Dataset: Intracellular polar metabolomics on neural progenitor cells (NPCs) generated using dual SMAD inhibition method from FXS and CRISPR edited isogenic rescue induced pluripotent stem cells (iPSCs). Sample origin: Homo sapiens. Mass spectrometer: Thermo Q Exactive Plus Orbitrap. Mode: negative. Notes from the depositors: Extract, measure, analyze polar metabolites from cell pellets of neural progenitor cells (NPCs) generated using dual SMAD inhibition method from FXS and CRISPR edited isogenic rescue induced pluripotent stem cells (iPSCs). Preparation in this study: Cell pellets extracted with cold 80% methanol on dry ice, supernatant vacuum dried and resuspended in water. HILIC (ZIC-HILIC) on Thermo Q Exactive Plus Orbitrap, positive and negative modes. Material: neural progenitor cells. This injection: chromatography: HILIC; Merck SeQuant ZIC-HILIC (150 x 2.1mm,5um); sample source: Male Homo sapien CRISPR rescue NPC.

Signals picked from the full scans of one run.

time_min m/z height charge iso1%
9.20 145.013 2.0e7 - -
9.20 172.957 5.1e6 - -
9.23 94.979 2.1e7 - -
9.23 101.023 1.5e7 - -
9.23 76.969 5.3e6 - -
9.30 145.013 3.1e7 1 6
9.32 94.979 1.8e7 - -
9.32 125.023 3.4e6 - -
9.35 78.958 6.5e6 - -
9.35 217.989 1.0e6 - -
9.39 78.958 2.7e7 - -
9.39 229.012 1.8e6 1 7
9.40 606.075 2.3e6 1 20
9.42 96.968 3.1e7 - -
9.42 140.011 2.5e7 1 2
9.44 113.023 2.0e6 - -
9.46 237.988 3.8e6 1 3
9.46 143.034 1.3e6 1 10
9.49 125.023 4.2e6 - -
9.49 101.023 2.3e6 - -
9.49 124.039 2.3e6 - -
9.51 113.023 3.0e6 - -
9.51 334.880 2.4e6 - -
9.51 134.016 1.7e6 - -
9.54 96.968 1.5e8 1 0
9.54 78.958 8.6e7 1 0
9.54 194.946 4.6e7 1 0
9.54 176.935 4.4e7 - -
9.54 161.045 1.3e7 - -
9.54 115.002 1.0e7 - -
9.54 414.846 4.6e6 1 6
9.54 158.924 4.3e6 - -
9.54 292.924 3.3e6 - -
9.54 117.018 2.1e6 - -
9.56 124.039 2.1e6 - -
9.56 145.051 1.1e6 1 8
9.56 512.823 1.5e6 1 6
9.58 89.023 3.4e6 1 6
9.58 71.012 1.5e6 - -
9.58 135.944 1.5e6 - -
9.61 78.958 7.3e7 - -
9.61 106.040 3.8e6 - -
9.63 133.013 1.1e8 1 5
9.63 115.002 1.4e7 1 5
9.63 161.045 1.3e7 - -
9.63 143.034 1.5e6 - -
9.65 125.023 4.1e6 - -
9.65 87.007 1.1e6 - -
9.68 78.958 4.2e7 - -
9.68 179.055 6.8e6 1 8
9.68 135.944 2.0e6 - -
9.70 96.968 7.0e7 - -
9.70 113.023 2.8e6 - -
9.70 101.023 2.1e6 - -
9.70 168.990 1.6e6 1 4
9.70 460.053 1.5e6 - -
9.73 117.018 2.4e6 - -
9.73 480.982 1.5e6 - -
9.75 445.053 2.2e6 1 12
9.77 143.034 1.4e6 - -
9.82 149.008 1.1e6 - -
9.85 135.029 3.3e6 - -
9.85 135.944 1.7e6 - -
9.87 254.913 3.4e6 - -
9.87 113.023 2.5e6 - -
9.87 101.023 2.1e6 - -
9.87 236.902 2.0e6 - -
9.87 314.880 1.7e6 - -
9.89 161.045 1.2e7 - -
9.92 125.023 4.1e6 - -
9.92 135.029 3.5e6 1 5
9.92 117.018 3.0e6 - -
9.92 565.048 2.7e7 1 17
9.99 83.024 1.2e6 - -
9.99 527.958 8.1e6 1 24
9.99 625.935 1.0e6 1 25
9.99 426.023 9.2e5 1 12
10.01 505.989 2.0e7 1 11
10.01 106.040 7.9e6 1 5
10.01 132.056 2.1e6 1 11
10.01 101.023 2.1e6 - -
10.01 145.051 2.0e6 - -
10.01 118.040 1.3e6 - -
10.01 133.051 1.1e6 - -
10.01 157.051 1.0e6 - -
10.02 263.475 2.5e6 - -
10.02 402.995 2.3e6 - -
10.02 545.969 1.6e6 1 23
10.04 364.082 1.7e7 1 13
10.04 117.018 1.8e6 - -
10.04 132.029 1.3e6 - -
10.04 272.089 1.1e6 1 13
10.11 78.958 7.7e6 - -
10.11 175.035 2.9e6 1 4
10.20 125.023 4.0e6 - -
10.21 401.061 2.6e6 1 12
10.21 443.017 2.1e6 1 15
10.23 107.035 6.6e6 1 5
10.23 83.024 1.6e6 - -
10.23 121.051 1.2e6 - -
10.23 133.051 1.2e6 - -
10.23 461.027 1.2e6 1 17
10.23 122.035 1.2e6 - -
10.23 118.040 1.1e6 - -
10.23 134.035 1.0e6 - -
10.23 157.051 9.9e5 - -
10.23 92.024 9.6e5 - -
10.23 136.050 9.5e5 - -
10.23 171.067 9.4e5 - -
10.23 285.073 8.9e6 1 13
10.25 303.083 2.0e7 1 12
10.25 94.979 1.2e7 - -
10.25 184.985 6.9e6 - -
10.25 489.077 3.0e6 1 16
10.28 226.941 1.8e6 - -
10.30 161.045 1.1e7 - -
10.30 135.944 2.0e6 - -
10.32 149.008 5.5e6 1 5
10.37 174.946 5.4e6 - -
10.37 94.028 9.2e5 - -
10.40 271.057 1.3e6 1 11
10.42 94.979 1.4e7 - -
10.42 289.068 2.4e6 1 12
10.42 135.944 2.4e6 - -
10.42 137.939 9.3e5 - -
10.45 234.913 4.4e6 - -
10.46 252.924 3.7e6 - -
10.46 312.891 3.0e6 - -
10.46 330.902 1.3e6 1 16
10.49 168.980 1.9e6 - -
10.49 195.007 1.0e6 - -
10.51 76.969 3.9e6 - -
10.58 254.991 8.9e6 1 7
10.58 332.969 1.9e6 1 9
10.58 236.023 1.4e6 1 7
10.61 172.957 2.8e6 - -
10.63 94.979 1.7e7 - -
10.63 106.040 8.6e6 1 6
10.63 107.035 6.4e6 - -
10.63 78.958 6.1e6 - -
10.63 125.023 3.8e6 - -
10.63 166.974 3.3e6 1 3
10.63 132.056 2.8e6 1 8
10.63 113.023 2.0e6 - -
10.63 83.024 1.7e6 - -
10.63 91.029 1.1e6 - -
10.63 133.050 1.1e6 - -
10.63 95.979 1.0e6 - -
10.63 82.028 9.9e5 - -
10.66 109.039 2.3e6 - -
10.66 244.952 2.2e6 - -
10.66 145.051 2.2e6 - -
10.66 101.023 2.0e6 - -
10.66 122.035 1.1e6 - -
10.66 148.051 1.1e6 - -
10.66 154.946 1.0e6 - -
10.66 322.930 9.2e5 - -
10.70 94.979 1.6e7 - -
10.70 88.987 2.4e6 - -
10.73 113.023 2.0e6 - -
10.75 76.969 4.4e6 - -
10.75 611.145 3.8e6 1 24
10.78 94.979 1.7e7 - -
10.78 261.073 1.9e6 1 13
10.80 106.040 6.9e6 - -
10.80 247.057 3.2e6 1 12
10.80 229.046 1.8e6 1 10
10.80 111.007 1.4e6 - -
10.82 96.959 2.2e7 - -
10.82 85.028 1.0e6 - -
10.85 174.937 2.3e6 - -
10.85 252.915 1.2e6 - -
10.85 98.955 1.1e6 - -
10.87 96.959 2.4e7 - -
10.89 161.045 1.1e7 - -
10.89 125.023 4.0e6 - -
10.89 113.023 2.1e6 - -
10.94 78.958 1.9e6 - -
10.97 191.019 9.2e7 1 7
10.97 87.007 1.8e6 - -
10.99 111.007 1.4e7 1 5
10.99 173.008 4.8e6 1 6
10.99 129.018 3.6e6 1 6
10.99 85.028 2.6e6 1 5
10.99 372.971 1.3e6 - -
10.99 482.962 5.8e6 1 10
10.99 504.931 2.6e6 1 23
11.01 106.040 8.2e6 - -
11.01 109.039 1.9e6 1 7
11.01 83.024 1.2e6 - -
11.01 133.050 1.2e6 - -
11.01 251.962 9.6e5 2 26
11.01 171.067 9.2e5 - -
11.01 294.993 9.2e5 1 5
11.09 78.958 1.7e6 - -
11.09 83.024 1.0e6 - -
11.11 338.989 3.3e6 1 7
11.13 175.024 1.8e6 1 8
11.20 234.913 1.7e6 - -
11.23 174.946 2.2e6 - -
